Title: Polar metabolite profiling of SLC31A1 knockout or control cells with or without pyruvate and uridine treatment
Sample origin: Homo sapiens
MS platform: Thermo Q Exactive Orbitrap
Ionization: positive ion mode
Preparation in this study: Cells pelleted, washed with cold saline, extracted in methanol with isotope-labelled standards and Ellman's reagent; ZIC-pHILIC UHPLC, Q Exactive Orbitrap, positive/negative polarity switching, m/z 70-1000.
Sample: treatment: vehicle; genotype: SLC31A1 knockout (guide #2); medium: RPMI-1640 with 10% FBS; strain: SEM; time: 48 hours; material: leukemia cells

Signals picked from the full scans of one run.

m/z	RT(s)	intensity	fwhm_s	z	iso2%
359.107	202	7.3e5	24	1	-
127.087	202	4.9e5	28	-	-
113.071	204	8.5e5	10	1	-
232.154	207	1.4e6	27	1	-
445.977	214	2.7e7	68	1	13
410.939	214	5.0e5	69	1	-
841.941	214	4.9e5	18	1	30
143.081	214	4.3e5	28	-	-
231.097	216	6.2e5	28	-	-
213.087	219	1.5e6	68	1	-
172.060	226	8.7e5	25	-	-
257.077	229	2.5e7	66	1	-
180.087	229	3.1e6	38	1	-
343.112	232	2.8e6	43	1	-
74.060	233	5.1e5	16	-	-
130.050	239	6.0e5	19	-	-
143.081	245	1.7e6	24	1	-
136.062	248	1.7e6	21	1	-
117.085	253	5.0e5	7	-	-
289.055	254	4.9e6	22	1	2
114.066	256	9.1e5	21	1	-
89.997	260	4.8e5	22	-	-
148.060	276	1.8e6	59	1	-
89.997	278	5.6e5	15	-	-
120.066	278	5.1e5	41	1	-
176.113	287	7.3e6	24	-	-
166.086	287	5.4e6	25	1	-
129.105	287	3.9e6	21	-	-
120.081	287	1.8e6	25	-	-
175.110	287	5.5e5	22	-	-
809.973	288	1.5e7	65	1	23
83.060	288	1.0e6	9	-	-
201.087	288	8.6e5	43	1	-
89.997	288	7.4e5	16	-	-
88.076	288	5.1e5	9	1	-
202.071	290	9.2e5	22	1	-
378.967	290	6.4e5	68	-	-
130.159	297	6.3e5	18	1	-
414.004	304	5.0e7	67	1	8
220.118	304	2.5e6	86	1	-
173.092	304	1.8e6	34	1	-
812.973	307	1.0e6	67	-	-
89.997	307	6.3e5	13	-	-
353.115	315	1.3e6	10	1	4
415.097	316	2.1e6	12	1	3
431.091	316	1.6e6	12	1	4
438.059	316	5.9e5	12	1	-
275.076	316	4.7e5	10	1	-
301.048	319	4.4e6	18	1	4
144.982	319	6.0e5	95	-	-
192.087	322	1.6e6	33	1	-
148.060	322	1.4e6	12	-	-
92.110	324	1.0e6	22	-	-
166.097	325	6.1e5	34	1	-
283.038	328	5.6e5	59	1	-
204.123	335	2.0e6	25	1	-
263.076	337	2.0e6	29	1	3
245.065	338	8.8e5	29	1	-
102.055	341	6.5e6	9	-	-
118.086	343	2.3e7	22	1	-
133.105	343	1.2e6	34	-	-
186.095	343	7.6e5	60	-	-
231.097	346	1.7e6	44	1	-
92.110	347	1.7e6	21	-	-
132.102	349	1.9e7	43	-	-
139.119	349	9.8e6	35	-	-
86.096	349	4.9e6	22	1	-
130.159	352	4.2e5	32	1	-
138.048	353	5.3e5	6	-	-
90.055	355	4.5e5	34	-	-
138.076	356	6.3e5	38	-	-
102.055	362	2.4e7	9	1	1
84.044	362	6.6e5	31	-	-
72.044	362	4.8e5	37	-	-
120.065	363	2.2e7	40	-	-
203.103	363	6.9e6	40	1	23
143.081	363	1.6e6	32	1	-
102.055	365	2.7e7	22	1	1
150.058	365	4.1e6	15	-	-
188.071	365	2.2e6	22	1	-
83.060	365	1.3e6	298	-	-
103.058	365	1.1e6	32	1	-
516.037	366	6.0e5	35	-	-
138.049	368	2.7e6	21	-	-
133.032	368	1.8e6	15	-	-
548.010	368	8.4e5	32	1	14
156.072	369	7.8e6	24	-	-
119.082	371	8.2e5	37	-	-
184.108	372	6.7e5	22	1	-
141.066	374	6.7e5	21	1	-
159.076	377	5.8e5	18	1	-
185.092	386	1.1e7	6	-	-
286.139	386	7.2e5	9	-	-
247.092	386	5.4e5	6	-	-
233.077	386	4.9e5	6	-	-
134.081	395	1.4e6	21	1	-
158.154	402	8.0e5	22	1	-
120.066	405	2.2e7	27	1	1
203.139	405	6.5e5	18	-	-
418.960	408	1.3e6	58	1	9
516.037	408	4.6e5	19	-	-
814.929	409	1.5e6	93	1	23
219.097	412	7.4e5	12	1	-
165.051	414	7.1e5	28	-	-
257.077	415	9.1e6	12	1	1
222.097	415	7.6e6	22	1	-
124.100	415	3.1e6	7	-	-
273.072	415	7.5e5	10	-	-
245.076	415	6.1e5	15	1	-
124.063	415	5.3e5	12	-	-
358.123	415	5.2e5	19	1	-
275.087	417	5.8e6	28	1	2
303.081	417	1.5e6	12	1	15
139.050	417	9.3e5	18	-	-
276.071	417	8.9e5	13	1	9
157.061	417	8.0e5	13	1	-
77.091	417	7.5e5	15	-	-
130.050	417	7.1e5	18	-	-
387.102	417	6.8e5	19	1	-
72.081	417	5.6e5	13	-	-
118.086	418	5.0e6	22	1	-
170.092	418	1.4e6	19	-	-
202.071	418	1.2e6	36	1	-
117.074	420	5.7e6	6	-	-
230.186	420	6.1e5	15	1	-
184.060	421	7.7e5	28	-	-
116.075	423	9.8e5	18	-	-
116.066	423	8.7e5	7	-	-
116.074	423	7.9e5	19	-	-
116.103	423	4.5e5	9	-	-
124.087	423	4.5e5	119	-	-
75.075	424	5.4e5	19	-	-
117.068	424	4.9e5	19	-	-
116.071	426	1.4e8	19	1	-
122.084	426	1.2e7	19	-	-
70.065	426	3.4e6	19	1	-
157.097	426	5.6e5	19	-	-
378.138	427	9.2e6	16	1	3
384.152	427	7.0e5	16	1	-
116.104	429	5.0e5	12	-	-
227.055	432	6.8e5	21	1	-
263.076	433	3.5e7	21	1	2
245.065	433	1.1e7	22	1	2
115.039	433	8.1e5	22	-	-
197.045	433	5.2e5	22	-	-
221.113	435	2.2e6	46	1	3
285.058	436	1.2e6	28	1	-
123.044	436	6.7e5	13	-	-
192.108	437	9.5e6	15	-	-
182.081	437	8.6e6	13	1	-
136.076	437	2.6e6	13	1	-
165.055	437	2.2e6	13	1	-
174.085	437	2.1e6	15	-	-
262.092	437	1.8e6	18	1	-
382.133	437	1.1e6	43	1	-
130.068	437	8.1e5	13	-	-
444.149	437	7.5e5	12	1	-
454.176	437	6.2e5	13	1	-
127.076	437	4.7e5	13	-	-
191.105	437	4.6e5	13	-	-
256.093	439	7.1e6	19	1	1
145.100	439	2.0e6	15	-	-
212.103	439	6.8e5	19	1	-
171.076	440	1.0e6	15	1	12
189.087	442	2.3e6	15	1	-
206.102	446	1.1e6	18	1	-
122.081	446	5.1e5	12	-	-
225.072	448	4.7e5	52	-	-
230.027	448	4.4e5	45	-	-
234.097	451	5.7e5	95	-	-
280.102	452	5.5e5	67	1	-
162.113	455	8.3e6	14	1	-
274.103	457	2.0e6	46	1	-
156.029	457	6.9e5	18	-	-
146.118	460	2.9e6	14	1	-
248.076	460	5.7e5	52	1	-
329.061	461	8.8e5	12	1	6
375.091	463	9.2e5	61	1	-
252.108	467	9.0e5	54	-	-
175.108	470	1.4e6	15	1	-
137.035	470	7.1e5	12	-	-
203.066	472	5.3e6	15	1	-
185.056	472	2.0e6	13	1	-
167.045	472	8.6e5	12	-	-
120.066	473	1.0e7	39	-	-
214.071	473	2.1e6	15	1	-
276.071	473	1.2e6	37	1	-
104.071	473	9.6e5	54	-	-
198.089	473	6.5e5	12	-	-
192.041	473	4.8e5	10	-	-
166.053	475	5.6e6	13	1	5
306.129	475	7.0e5	15	1	-
243.047	475	6.1e5	18	-	-
172.067	475	5.9e5	13	-	-
216.050	475	4.3e5	10	-	-
472.109	476	6.0e5	10	-	-
323.011	478	8.5e5	18	1	12
84.044	478	6.5e5	30	-	-
319.004	478	5.5e5	18	-	-
215.055	478	4.9e5	27	-	-
303.049	478	4.5e5	12	-	-
298.093	478	4.5e5	10	-	-
192.050	479	7.2e7	24	1	1
247.058	479	6.1e6	12	1	3
212.095	479	2.5e6	112	1	6
204.087	479	1.6e6	21	1	-
438.099	479	1.6e6	12	1	5
74.096	479	1.2e6	116	-	-
202.035	479	1.1e6	12	-	-
155.045	479	7.8e5	22	-	-
171.113	479	6.6e5	218	-	-
366.114	479	4.3e5	10	-	-
232.081	481	2.5e6	31	1	-
713.062	481	1.3e6	9	-	-
711.064	481	1.3e6	9	-	-
247.092	481	1.3e6	37	-	-
715.059	481	1.2e6	9	-	-
269.040	481	1.0e6	10	-	-
357.080	481	1.0e6	19	1	-
217.082	481	9.4e5	13	1	-
717.056	481	7.2e5	9	-	-
709.067	481	6.8e5	9	-	-
173.056	481	6.4e5	72	1	-
244.081	481	4.8e5	15	-	-
338.049	481	4.6e5	9	-	-
164.055	481	4.5e5	60	-	-
236.076	482	1.7e6	15	1	9
174.040	482	1.1e6	25	-	-
130.050	482	6.4e5	28	-	-
192.042	482	5.8e5	21	-	-
392.118	482	5.2e5	30	1	-
397.072	484	1.0e6	18	1	-
166.071	484	5.7e5	40	-	-
250.092	485	6.6e6	34	1	2
294.082	485	1.9e6	39	-	-
220.082	485	7.9e5	58	-	-
235.092	485	6.1e5	15	-	-
319.076	488	9.9e5	13	1	-
165.087	491	3.8e6	13	1	-
141.999	494	6.8e5	18	-	-
277.102	494	5.7e5	21	1	-
302.097	494	5.0e5	19	1	-
291.068	496	5.3e5	17	-	-
219.097	499	3.0e6	17	1	-
265.103	499	1.5e6	14	-	-
231.097	499	1.2e6	61	1	-
247.140	499	8.3e5	17	1	-
201.087	499	5.9e5	17	-	-
203.066	500	3.5e6	12	-	-
415.083	503	7.5e5	13	1	-
215.066	503	5.5e5	15	-	-
233.077	505	2.1e6	12	1	-
310.113	505	4.4e5	15	1	-
120.066	506	1.1e7	12	1	1
125.076	506	3.6e6	10	-	-
192.087	506	2.0e6	16	1	-
74.060	506	9.3e5	10	-	-
132.061	509	5.2e5	15	-	-
132.066	512	7.8e7	15	1	1
165.088	512	1.2e7	22	-	-
156.077	512	9.8e6	21	1	-
86.060	512	1.8e6	15	-	-
118.079	512	1.3e6	21	-	-
355.067	512	4.9e5	16	1	-
114.055	512	4.6e5	18	-	-
104.107	514	9.5e6	18	1	-
164.085	514	5.0e5	19	-	-
100.112	514	4.8e5	27	-	-
441.161	515	1.6e7	12	1	3
132.076	517	1.4e7	13	1	1
90.055	518	7.6e6	15	1	-
133.069	518	3.0e6	12	-	-
666.129	518	1.2e6	13	1	-
258.110	520	7.3e7	13	1	1
249.108	520	4.8e6	49	-	-
247.092	520	1.0e6	12	1	-
139.123	520	8.2e5	165	-	-
430.107	520	6.8e5	19	1	-
184.073	520	6.2e5	15	-	-
189.196	520	4.3e5	30	-	-
94.062	521	1.6e6	12	-	-
129.066	521	8.0e5	12	-	-
177.039	524	1.9e6	4	-	-
345.055	524	1.2e6	19	1	-
357.081	524	5.7e5	16	-	-
250.111	524	5.1e5	47	1	-
126.022	526	2.3e7	15	1	5
251.036	526	1.2e6	12	-	-
167.048	526	1.1e6	15	-	-
323.094	526	8.4e5	15	-	-
293.098	527	4.7e6	37	1	3
336.089	527	2.3e6	37	1	-
174.040	527	1.0e6	19	-	-
322.076	527	7.1e5	24	1	-
166.071	527	6.9e5	38	-	-
245.066	527	4.7e5	21	-	-
204.044	527	4.6e5	38	-	-
333.086	529	2.5e7	38	1	1
361.056	529	4.4e6	22	1	3
177.039	529	4.0e6	18	-	-
210.061	529	8.9e5	36	-	-
129.018	529	6.5e5	18	-	-
248.076	529	4.6e5	31	-	-
194.066	530	1.0e6	19	1	12
278.087	530	7.3e5	38	1	-
141.018	530	7.2e5	19	-	-
236.076	530	6.4e5	12	-	-
266.087	532	4.0e6	12	1	-
110.027	532	1.6e6	13	-	-
377.086	532	5.0e5	22	-	-
348.069	533	7.0e7	12	1	2
170.058	533	2.0e7	12	1	-
136.062	533	4.1e6	13	1	-
378.082	533	1.9e6	24	1	-
232.081	533	1.7e6	12	1	13
426.047	533	7.2e5	12	1	-
291.082	533	5.4e5	21	-	-
131.053	535	3.5e6	6	1	-
233.077	535	2.6e6	13	1	-
383.038	535	1.7e6	24	-	-
360.060	535	1.1e6	22	-	-
335.081	535	1.1e6	37	-	-
209.077	535	8.8e5	13	-	-
146.092	535	7.9e5	13	-	-
97.028	535	5.7e5	13	-	-
532.088	535	4.3e5	13	1	-
101.071	537	1.4e6	12	-	-
433.094	537	9.4e5	25	1	-
74.096	537	8.6e5	7	-	-
368.081	537	8.1e5	19	-	-
276.071	537	8.0e5	37	1	-
382.042	537	4.5e5	30	-	-
130.050	539	1.2e8	13	1	1
147.076	539	9.5e7	12	1	1
171.076	539	7.4e6	13	1	-
131.053	539	7.0e6	12	1	-
84.044	539	5.1e6	9	-	-
148.074	539	6.8e5	12	-	-
342.102	540	7.8e5	18	1	11
664.114	542	5.5e6	12	1	-
393.102	543	4.4e6	19	1	3
87.055	543	2.9e6	10	1	-
493.110	543	8.3e5	12	1	-
133.061	545	4.2e7	9	1	1
263.087	545	3.2e6	12	1	-
116.071	545	2.3e6	6	-	-
265.103	545	2.1e6	27	1	-
185.092	545	1.9e6	6	-	-
116.034	545	1.2e6	12	-	-
247.092	545	1.1e6	6	-	-
268.103	545	7.4e5	43	1	-
203.103	545	7.4e5	6	-	-
415.084	545	6.8e5	21	1	-
292.113	545	5.2e5	31	-	-
245.077	545	5.0e5	12	-	-
525.156	545	4.9e5	9	1	-
257.077	546	3.7e6	21	1	-
239.066	546	1.1e6	16	1	-
347.071	548	7.0e6	21	-	-
191.066	548	2.2e6	16	1	-
90.055	549	3.1e6	9	1	-
329.061	549	1.4e6	22	1	6
188.055	549	4.8e5	18	-	-
301.052	549	4.2e5	13	-	-
294.082	552	3.6e6	10	1	-
248.124	552	4.8e5	19	-	-
148.060	554	1.3e7	4	-	-
224.076	554	4.6e5	12	-	-
104.071	555	3.9e6	13	1	-
302.098	555	1.2e6	18	1	-
86.060	555	6.4e5	15	-	-
87.044	555	6.4e5	12	-	-
84.044	557	5.4e6	6	-	-
154.074	558	2.0e6	6	-	-
162.076	558	9.6e5	31	-	-
106.050	560	1.7e6	15	-	-
74.096	560	1.4e6	37	-	-
118.086	560	9.2e5	25	-	-
252.108	560	8.1e5	12	-	-
171.149	560	7.8e5	756	-	-
76.039	560	5.7e5	15	-	-
355.067	560	5.2e5	15	-	-
508.110	560	5.1e5	13	1	-
110.057	560	4.7e5	15	-	-
130.050	561	7.8e7	9	1	-
558.164	561	5.7e5	12	1	-
540.157	561	5.6e5	13	1	-
84.044	563	8.4e6	6	1	-
171.076	563	6.0e6	13	1	-
136.064	563	7.6e5	13	-	-
131.034	563	6.2e5	15	-	-
149.058	563	6.0e5	13	-	-
148.060	564	1.4e8	13	1	1
102.055	564	6.5e6	13	1	-
154.074	564	3.5e6	10	-	-
130.045	564	7.0e5	15	-	-
130.055	564	5.0e5	16	-	-
584.144	566	2.4e6	10	1	7
216.063	566	1.4e6	12	1	-
459.073	566	7.0e5	24	1	-
